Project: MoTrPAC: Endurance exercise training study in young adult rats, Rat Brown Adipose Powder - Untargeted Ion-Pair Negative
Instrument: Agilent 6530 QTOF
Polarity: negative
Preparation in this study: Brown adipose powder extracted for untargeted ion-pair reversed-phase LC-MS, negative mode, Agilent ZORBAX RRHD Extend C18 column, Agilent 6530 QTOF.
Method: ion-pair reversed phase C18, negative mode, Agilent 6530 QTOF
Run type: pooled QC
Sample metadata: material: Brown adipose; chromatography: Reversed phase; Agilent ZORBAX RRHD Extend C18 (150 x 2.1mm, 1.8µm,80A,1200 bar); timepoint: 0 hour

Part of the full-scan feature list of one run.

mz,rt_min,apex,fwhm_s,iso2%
652.379,14.94,4.3e3,9,-
552.275,14.94,4.0e3,5,-
1026.323,14.94,3.5e3,6,-
843.312,14.94,3.5e3,9,-
850.467,14.94,3.4e3,10,-
928.289,14.94,3.1e3,9,-
977.499,14.94,2.9e3,14,-
674.363,14.94,2.9e3,12,-
694.235,14.94,2.8e3,4,-
690.395,14.94,2.7e3,15,-
944.942,14.94,2.4e3,6,-
471.264,14.94,2.2e3,34,-
811.514,14.95,5.6e3,4,-
482.349,14.95,5.1e3,6,-
485.323,14.95,4.6e3,5,-
714.297,14.95,4.3e3,4,-
799.402,14.95,3.9e3,6,-
1002.322,14.95,3.7e3,6,-
795.400,14.95,3.3e3,7,-
833.495,14.95,3.2e3,4,-
740.258,14.95,2.7e3,4,-
639.407,14.95,2.5e3,12,-
1038.470,14.95,2.5e3,9,-
205.083,14.95,2.4e3,6,-
528.278,14.97,8.3e3,4,-
670.234,14.97,7.2e3,5,-
411.243,14.97,5.1e3,5,-
953.495,14.97,4.1e3,5,-
755.212,14.97,3.3e3,5,-
840.189,14.97,2.7e3,11,-
567.330,14.97,2.5e3,9,-
870.521,14.97,2.4e3,4,-
825.232,14.97,2.3e3,5,-
1092.651,14.97,2.2e3,4,-
526.294,14.99,9.6e3,6,-
860.254,14.99,7.7e3,6,-
775.276,14.99,7.5e3,6,-
1043.610,14.99,6.8e3,4,-
687.327,14.99,6.1e3,5,-
631.337,14.99,5.4e3,5,-
1114.623,14.99,5.1e3,5,-
1148.654,14.99,5.0e3,4,-
945.230,14.99,4.9e3,7,-
684.352,14.99,4.6e3,5,-
773.376,14.99,3.5e3,6,-
811.427,14.99,3.0e3,12,-
446.288,14.99,2.8e3,4,-
1030.207,14.99,2.7e3,4,-
761.420,14.99,2.7e3,6,-
692.316,14.99,2.3e3,29,-
823.426,14.99,2.1e3,19,-
762.422,14.99,2.1e3,9,-
655.422,15.00,8.7e3,5,-
543.307,15.00,7.1e3,5,-
1052.338,15.00,7.1e3,8,22
781.425,15.00,6.8e3,5,-
783.435,15.00,6.1e3,8,-
1019.611,15.00,5.4e3,5,-
653.292,15.00,4.8e3,5,-
213.186,15.00,3.7e3,4,-
747.406,15.00,3.1e3,6,-
911.202,15.00,2.5e3,5,-
1104.589,15.00,2.1e3,4,-
561.256,15.02,1.0e4,6,-
712.404,15.02,9.4e3,8,-
557.363,15.02,8.9e3,5,-
1124.654,15.02,6.3e3,5,33
995.611,15.02,6.3e3,4,-
743.363,15.02,6.0e3,5,-
620.356,15.02,5.8e3,5,-
540.333,15.02,4.7e3,6,-
1090.623,15.02,4.5e3,4,-
646.233,15.02,4.3e3,5,-
815.424,15.02,3.1e3,12,-
731.211,15.02,2.6e3,5,-
813.404,15.02,2.5e3,6,-
546.285,15.02,2.5e3,10,-
550.280,15.02,2.2e3,12,-
970.351,15.02,2.1e3,4,-
663.325,15.04,9.8e3,5,-
660.349,15.04,8.4e3,7,-
724.405,15.04,6.4e3,6,-
1185.631,15.04,6.1e3,5,-
1176.667,15.04,6.1e3,4,-
558.290,15.04,4.1e3,6,-
1006.208,15.04,3.9e3,9,-
504.311,15.04,3.7e3,5,-
814.375,15.04,3.2e3,8,-
676.348,15.04,3.0e3,5,-
714.367,15.04,2.9e3,5,-
830.499,15.04,2.7e3,7,-
751.277,15.05,1.1e4,7,13
742.315,15.05,7.7e3,6,-
1190.684,15.05,7.5e3,4,-
858.532,15.05,6.6e3,5,-
271.228,15.05,6.6e3,5,-
921.232,15.05,5.8e3,8,-
758.419,15.05,3.9e3,7,-
492.297,15.05,3.7e3,5,-
849.272,15.05,2.5e3,7,-
759.413,15.05,2.2e3,7,-
693.334,15.07,5.6e3,6,-
679.316,15.07,4.6e3,7,-
764.296,15.07,4.5e3,7,-
863.290,15.07,4.4e3,6,-
778.313,15.07,3.9e3,7,-
841.308,15.07,3.1e3,5,-
447.214,15.07,3.1e3,4,-
948.266,15.07,2.9e3,4,-
1091.185,15.07,2.4e3,7,-
943.515,15.07,2.4e3,5,64
421.204,15.07,2.2e3,9,-
752.435,15.09,6.4e3,7,-
251.201,15.09,5.4e3,5,-
433.237,15.09,5.0e3,6,-
711.385,15.09,3.9e3,16,-
975.499,15.09,3.6e3,4,-
496.231,15.09,3.4e3,7,-
568.253,15.09,3.4e3,4,-
827.424,15.09,2.5e3,16,-
754.443,15.09,2.5e3,9,-
840.393,15.09,2.4e3,7,-
787.429,15.09,2.4e3,4,-
961.499,15.09,2.3e3,13,-
353.226,15.09,2.1e3,6,-
755.409,15.10,1.1e4,8,-
685.368,15.10,6.2e3,7,-
767.260,15.10,4.7e3,4,-
1050.319,15.10,3.8e3,7,-
852.238,15.10,2.8e3,4,-
472.303,15.10,2.4e3,6,-
307.195,15.12,9.7e3,5,-
631.337,15.12,7.1e3,5,-
628.362,15.12,4.4e3,5,-
647.322,15.12,3.8e3,5,-
567.291,15.12,3.0e3,4,-
611.271,15.12,2.4e3,5,-
573.422,15.14,6.2e3,5,-
683.354,15.14,5.5e3,7,-
639.327,15.14,4.7e3,5,-
834.531,15.14,4.2e3,5,-
680.365,15.14,3.6e3,4,-
367.233,15.14,3.4e3,14,-
1067.186,15.14,3.0e3,6,-
750.420,15.14,2.4e3,10,-
801.408,15.14,2.3e3,13,-
1076.651,15.14,2.2e3,4,-
569.321,15.14,2.2e3,12,-
706.392,15.14,2.1e3,11,-
636.383,15.15,1.0e4,6,-
897.231,15.15,6.1e3,6,-
643.303,15.15,5.6e3,5,-
1052.653,15.15,4.5e3,4,-
480.274,15.15,4.4e3,3,-
709.370,15.15,4.4e3,7,-
741.395,15.15,3.2e3,20,-
457.402,15.15,2.7e3,6,-
784.364,15.15,2.3e3,5,-
1152.163,15.15,2.3e3,6,-
570.319,15.15,2.1e3,10,-
634.372,15.17,6.3e3,8,-
486.876,15.17,4.9e3,13,-
520.306,15.17,4.8e3,5,-
473.232,15.17,3.8e3,4,-
741.808,15.17,3.1e3,10,-
607.261,15.17,2.9e3,4,-
826.786,15.17,2.7e3,9,-
592.327,15.17,2.3e3,13,-
593.366,15.17,2.2e3,6,-
381.232,15.19,1.1e4,5,-
594.269,15.19,5.5e3,4,-
509.156,15.19,5.1e3,12,-
297.243,15.19,5.0e3,7,-
656.832,15.19,4.6e3,9,-
571.854,15.19,4.3e3,13,-
594.132,15.19,4.3e3,11,-
572.309,15.19,4.2e3,8,-
656.369,15.19,3.4e3,8,-
764.087,15.19,2.6e3,9,-
911.762,15.19,2.6e3,7,-
574.331,15.19,2.4e3,5,-
853.432,15.19,2.2e3,13,-
438.269,15.20,5.2e3,4,-
803.421,15.20,3.9e3,5,38
785.452,15.20,3.7e3,8,-
809.414,15.20,2.5e3,24,-
593.305,15.20,2.4e3,5,-
629.344,15.22,7.8e3,5,-
640.384,15.22,7.8e3,4,-
716.257,15.22,6.2e3,5,-
650.403,15.22,5.9e3,6,-
494.300,15.22,5.8e3,84,-
626.367,15.22,5.1e3,5,-
502.295,15.22,4.0e3,5,-
568.324,15.22,2.9e3,6,-
723.384,15.22,2.7e3,14,-
383.223,15.22,2.7e3,5,-
205.083,15.22,2.5e3,5,-
231.943,15.22,2.3e3,10,-
740.373,15.22,2.1e3,4,-
